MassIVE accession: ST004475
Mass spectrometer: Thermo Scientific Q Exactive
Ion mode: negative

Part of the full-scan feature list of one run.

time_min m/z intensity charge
1.28 182.922 8.8e4 -
1.29 289.129 3.1e5 -
1.29 412.192 2.9e5 -
1.29 180.924 2.7e5 -
1.29 148.906 2.0e5 -
1.29 475.067 1.8e5 -
1.29 149.945 1.7e5 -
1.29 143.035 1.5e5 -
1.29 219.124 1.3e5 -
1.29 161.936 1.2e5 -
1.29 94.972 1.1e5 -
1.29 227.092 1.1e5 -
1.29 142.051 1.1e5 -
1.29 108.046 9.8e4 -
1.29 172.106 9.1e4 -
1.29 111.009 9.0e4 -
1.29 173.956 8.7e4 -
1.30 476.060 3.3e5 -
1.30 187.061 2.5e5 -
1.30 157.872 1.8e5 -
1.30 176.817 1.6e5 -
1.30 381.009 1.6e5 -
1.30 484.213 1.5e5 -
1.30 246.981 1.3e5 -
1.30 103.957 1.1e5 -
1.30 239.033 9.9e4 -
1.30 186.077 7.7e4 -
1.30 160.070 7.2e4 -
1.30 154.087 7.2e4 -
1.31 202.026 3.0e5 -
1.31 84.028 2.2e5 -
1.31 178.815 2.2e5 -
1.31 99.009 2.2e5 -
1.31 213.077 2.1e5 -
1.31 249.027 2.0e5 -
1.31 116.035 2.0e5 -
1.31 169.850 1.8e5 -
1.31 246.008 1.7e5 -
1.31 220.996 1.5e5 -
1.31 328.984 1.2e5 -
1.31 169.051 1.2e5 -
1.31 167.852 1.1e5 -
1.31 157.871 1.0e5 -
1.31 186.085 8.0e4 -
1.31 136.991 7.4e4 -
1.32 157.051 3.1e5 -
1.32 143.991 2.7e5 -
1.32 219.087 2.5e5 -
1.32 127.997 2.5e5 -
1.32 158.082 1.9e5 -
1.32 263.012 1.4e5 -
1.32 387.026 1.3e5 -
1.32 166.014 1.2e5 -
1.32 72.993 1.2e5 -
1.32 163.040 1.1e5 -
1.32 440.223 1.0e5 -
1.32 83.050 8.4e4 -
1.32 157.994 7.5e4 -
1.32 186.113 7.1e4 -
1.32 433.050 6.6e4 -
1.33 98.949 3.3e5 -
1.33 147.066 2.5e5 -
1.33 114.936 2.4e5 -
1.33 283.029 2.1e5 -
1.33 117.019 2.0e5 -
1.33 189.077 2.0e5 -
1.33 133.051 2.0e5 -
1.33 172.040 1.8e5 -
1.33 345.016 1.4e5 -
1.33 125.061 1.4e5 -
1.33 131.035 1.2e5 -
1.33 92.034 1.1e5 -
1.33 139.020 1.1e5 -
1.33 112.015 1.1e5 -
1.33 168.067 1.0e5 -
1.33 215.010 9.7e4 -
1.33 217.072 9.4e4 -
1.33 275.046 8.4e4 -
1.33 140.036 7.8e4 -
1.33 153.982 7.5e4 -
1.33 128.933 7.3e4 -
1.33 123.009 6.8e4 -
1.34 144.045 3.2e5 -
1.34 149.024 1.3e5 -
1.34 172.098 1.3e5 -
1.34 116.935 1.2e5 -
1.34 126.936 1.1e5 -
1.34 100.934 1.1e5 -
1.34 250.019 1.0e5 -
1.34 655.422 1.0e5 -
1.34 146.054 1.0e5 -
1.34 203.056 8.9e4 -
1.34 156.001 8.6e4 -
1.34 100.926 7.8e4 -
1.34 232.975 7.8e4 -
1.34 153.017 7.4e4 -
1.34 153.031 6.5e4 -
1.34 155.083 6.1e4 -
1.35 115.921 2.7e5 -
1.35 158.989 1.5e5 -
1.35 135.971 1.2e5 -
1.35 178.051 1.1e5 -
1.35 135.051 9.1e4 -
1.35 216.106 7.6e4 -
1.35 140.919 7.2e4 -
1.35 174.987 6.8e4 -
1.36 283.080 2.3e5 -
1.36 200.986 1.5e5 -
1.36 159.056 6.8e4 -
1.37 119.947 2.4e5 -
1.37 100.946 9.7e4 -
1.37 120.038 6.5e4 -
1.38 130.944 1.3e5 -
1.38 469.026 5.5e4 -
1.39 410.222 3.3e5 1
1.39 353.014 1.4e5 -
1.39 278.995 1.4e5 -
1.39 409.253 1.3e5 -
1.39 277.016 1.1e5 -
1.39 449.173 1.1e5 -
1.39 164.072 1.0e5 -
1.39 866.592 1.0e5 -
1.39 451.038 6.9e4 -
1.39 439.283 6.6e4 -
1.39 86.025 5.3e4 -
1.40 173.843 2.0e5 -
1.40 171.831 1.7e5 -
1.40 865.579 8.5e4 -
1.40 626.271 7.4e4 -
1.40 182.010 7.2e4 -
1.40 413.074 6.7e4 -
1.40 177.837 6.3e4 -
1.40 215.051 6.2e4 -
1.40 355.011 6.1e4 -
1.40 149.061 5.9e4 -
1.41 136.862 2.7e5 -
1.41 203.799 2.7e5 -
1.41 121.031 2.0e5 -
1.41 175.840 1.6e5 -
1.41 183.005 1.4e5 -
1.41 243.992 7.9e4 -
1.41 144.992 7.2e4 -
1.41 319.140 6.7e4 -
1.41 241.012 6.0e4 -
1.42 314.975 2.9e5 -
1.42 219.855 1.3e5 -
1.42 545.068 1.3e5 -
1.42 654.302 1.2e5 -
1.42 170.848 9.6e4 -
1.42 158.863 7.5e4 -
1.42 121.944 7.3e4 -
1.42 541.074 3.2e5 1
1.42 151.874 2.7e5 -
1.42 138.890 1.6e5 -
1.42 194.956 1.4e5 -
1.42 138.860 1.4e5 -
1.42 180.860 1.1e5 -
1.42 173.995 9.8e4 -
1.42 205.072 9.5e4 -
1.42 177.860 8.1e4 -
1.42 330.919 7.9e4 -
1.42 369.068 6.4e4 -
1.42 76.012 6.4e4 -
1.42 214.988 6.0e4 -
1.42 127.874 6.0e4 -
1.42 125.024 5.7e4 -
1.42 162.773 5.3e4 -
1.43 192.049 2.0e5 -
1.43 514.284 1.5e5 -
1.43 168.914 1.3e5 -
1.43 152.884 1.2e5 -
1.43 869.610 1.1e5 -
1.43 173.004 1.0e5 -
1.43 239.013 7.1e4 -
1.43 261.098 6.8e4 -
1.43 867.594 5.6e4 -
1.44 166.833 1.6e5 -
1.44 139.023 8.7e4 -
1.44 188.035 8.3e4 -
1.44 162.906 5.7e4 -
1.44 469.220 5.3e4 -
1.44 319.056 5.3e4 -
1.45 333.092 2.0e5 -
1.45 150.887 1.1e5 -
1.45 161.045 1.1e5 -
1.45 450.045 8.3e4 -
1.45 174.861 7.1e4 -
1.45 766.539 6.4e4 -
1.45 276.978 5.2e4 -
1.45 140.036 5.1e4 -
1.45 191.056 5.0e4 -
1.45 182.930 4.8e4 -
1.45 203.056 4.3e4 -
1.46 195.724 2.3e5 -
1.46 134.845 1.7e5 -
1.46 176.981 1.4e5 -
1.46 146.867 1.4e5 -
1.46 165.837 1.3e5 -
1.46 448.048 9.8e4 -
1.46 74.024 9.7e4 -
1.46 130.957 9.6e4 -
1.47 195.900 1.5e5 -
1.47 221.852 1.2e5 -
1.47 227.023 9.2e4 -
1.47 210.931 6.1e4 -
1.47 124.040 5.5e4 -
1.47 738.508 4.9e4 -
1.47 132.954 4.6e4 -
1.47 223.849 4.6e4 -
1.48 816.531 1.6e5 -
1.48 173.829 1.5e5 -
1.48 170.911 8.5e4 -
1.48 194.906 6.6e4 -
1.48 844.563 5.9e4 -
1.48 122.061 4.8e4 -
1.48 208.845 3.6e4 -
1.49 168.832 1.7e5 -
1.49 130.889 1.0e5 -
1.49 152.937 5.6e4 -
1.49 818.527 5.4e4 -
1.49 180.030 4.6e4 -
1.49 102.056 3.9e4 -
1.50 130.996 2.4e5 -
1.50 252.942 1.5e5 -
1.51 817.534 8.3e4 -
1.51 159.030 4.6e4 -
1.51 99.020 4.5e4 -
1.51 844.607 4.3e4 -
1.51 155.035 3.7e4 -
1.51 266.804 3.6e4 -
1.52 248.973 1.1e5 -
1.52 254.939 5.6e4 -
1.52 129.871 4.1e4 -
1.52 165.067 3.5e4 -
1.54 215.129 3.1e4 -
1.55 126.905 2.0e5 -
1.55 885.549 5.6e4 -
1.55 227.129 3.2e4 -
1.55 158.090 2.9e4 -
1.56 792.532 7.4e4 -
1.56 100.934 4.6e4 -
1.57 144.870 1.4e5 -
1.57 275.046 8.0e4 -
1.57 169.017 7.0e4 -
1.57 128.933 4.7e4 -
1.57 251.945 3.3e4 -
1.58 250.019 9.2e4 -
1.58 153.982 3.9e4 -
1.59 136.893 1.1e5 -
1.59 148.864 4.7e4 -
1.59 170.082 3.0e4 -
1.60 154.087 2.9e4 -
1.61 197.958 7.9e4 -
1.61 192.067 3.4e4 -
1.61 116.935 3.3e4 -
1.61 332.059 3.0e4 -
1.62 187.134 3.3e4 -
1.62 212.970 3.2e4 -
1.64 226.996 3.0e4 -
1.64 189.861 2.8e4 -
1.65 198.954 2.9e5 -
1.65 128.892 1.1e5 -
1.65 165.997 2.8e4 -
1.66 118.005 3.2e4 -
1.70 269.838 3.0e4 -
1.71 179.038 7.8e4 -
1.71 197.897 5.9e4 -
1.71 195.899 5.1e4 -
1.71 87.003 3.4e4 -
1.73 134.845 3.2e4 -
1.74 129.006 8.4e4 -
1.74 131.014 4.2e4 -
1.75 105.961 4.2e4 -
1.76 141.070 1.4e5 -
1.76 130.017 2.9e4 -
1.78 197.720 3.4e4 -
1.79 208.991 4.0e4 -
1.79 278.938 2.9e4 -
1.80 155.911 2.0e5 1
1.80 159.905 2.9e4 -
1.80 301.826 2.9e4 -
1.80 207.994 2.8e4 -
1.81 221.842 4.6e4 -
1.82 182.930 2.3e5 1
1.82 259.816 1.6e5 -
1.82 177.845 5.5e4 -
1.82 179.842 5.0e4 -
1.83 219.845 6.7e4 -
1.84 86.997 3.1e4 -
1.84 253.827 2.7e4 -
1.85 206.942 4.5e4 -
1.86 459.327 1.7e5 1
1.86 215.051 1.6e5 1
1.86 165.041 9.9e4 -
1.86 82.030 8.4e4 -
1.86 339.200 6.9e4 -
1.86 519.348 5.9e4 -
1.86 298.156 4.4e4 -
1.86 289.087 3.8e4 -
1.86 223.849 3.2e4 -
1.86 217.035 2.9e4 -
1.87 118.918 2.0e5 -
1.87 106.041 8.7e4 -
1.87 142.925 5.2e4 -
1.87 403.264 3.9e4 -
1.87 163.988 3.5e4 -
1.87 199.964 3.3e4 -
1.89 209.949 1.8e5 -
1.89 200.961 7.6e4 -
1.89 87.973 7.5e4 -
1.89 164.984 6.8e4 -
1.89 144.970 5.5e4 -
1.89 116.004 5.2e4 -
1.89 89.970 4.8e4 -
1.89 105.046 3.5e4 -
1.89 191.108 3.3e4 -
1.89 123.949 3.3e4 -
1.90 208.986 2.4e5 -
1.90 142.973 1.9e5 -
1.90 140.976 1.9e5 -
1.90 195.976 1.3e5 -
1.90 193.979 1.0e5 -
1.90 218.031 6.9e4 -
1.90 204.942 6.6e4 -
1.90 197.973 6.5e4 -
1.90 307.078 3.6e4 -
1.90 118.001 3.1e4 -
1.90 125.947 3.1e4 -
1.90 109.030 2.8e4 -
1.90 183.999 2.8e4 -
1.90 158.863 2.7e4 -
1.91 159.939 1.5e5 -
1.91 210.983 8.1e4 -
1.91 181.135 7.0e4 -
1.91 161.936 7.0e4 -
1.91 236.005 4.9e4 -
1.91 97.965 4.4e4 -
1.91 233.030 3.9e4 -
1.92 301.217 3.2e5 1
1.92 126.905 2.7e5 -
1.92 113.061 2.6e5 -
1.92 139.998 2.1e5 -
1.92 295.264 1.5e5 -
1.92 97.066 1.3e5 -
1.92 142.991 1.3e5 -
1.92 303.233 1.2e5 -
1.92 236.096 1.1e5 -
1.92 328.169 1.0e5 -
1.92 269.249 1.0e5 -
1.92 399.179 9.7e4 -
1.92 94.965 8.5e4 -
1.92 225.008 7.8e4 -
1.92 353.137 7.7e4 -
1.92 363.203 6.0e4 -
1.92 137.061 4.8e4 -
1.92 170.082 3.5e4 -
1.92 261.134 3.1e4 -
1.93 273.135 3.1e5 -
1.93 317.161 2.7e5 -
1.93 243.009 2.7e5 -
1.93 301.016 2.6e5 -
1.93 333.092 2.5e5 -
1.93 205.035 2.4e5 -
1.93 192.049 2.4e5 -
1.93 163.077 2.3e5 -
1.93 816.531 2.3e5 1
1.93 105.017 2.3e5 -
1.93 512.269 2.2e5 -
1.93 253.145 2.2e5 -
1.93 269.140 2.2e5 -
1.93 430.390 2.0e5 -
1.93 129.020 2.0e5 -
1.93 171.066 2.0e5 -
1.93 816.575 1.9e5 1
1.93 315.145 1.6e5 -
1.93 241.145 1.6e5 -
1.93 145.087 1.5e5 -
1.93 333.156 1.5e5 -
1.93 184.098 1.5e5 -
1.93 172.040 1.5e5 -
1.93 341.137 1.4e5 -
1.93 329.191 1.4e5 -
1.93 257.140 1.4e5 -
1.93 227.202 1.4e5 -
1.93 201.113 1.3e5 -
1.93 243.124 1.3e5 -
1.93 313.239 1.3e5 -
1.93 296.082 1.3e5 -
1.93 347.171 1.2e5 -
1.93 375.203 1.2e5 -
1.93 279.233 1.2e5 -
1.93 227.165 1.2e5 -
1.93 355.153 1.2e5 -
1.93 229.108 1.2e5 -
1.93 173.118 1.2e5 -
1.93 301.166 1.1e5 -
1.93 299.150 1.1e5 -
1.93 619.289 1.1e5 -
1.93 452.278 1.1e5 -
1.93 275.114 1.1e5 -
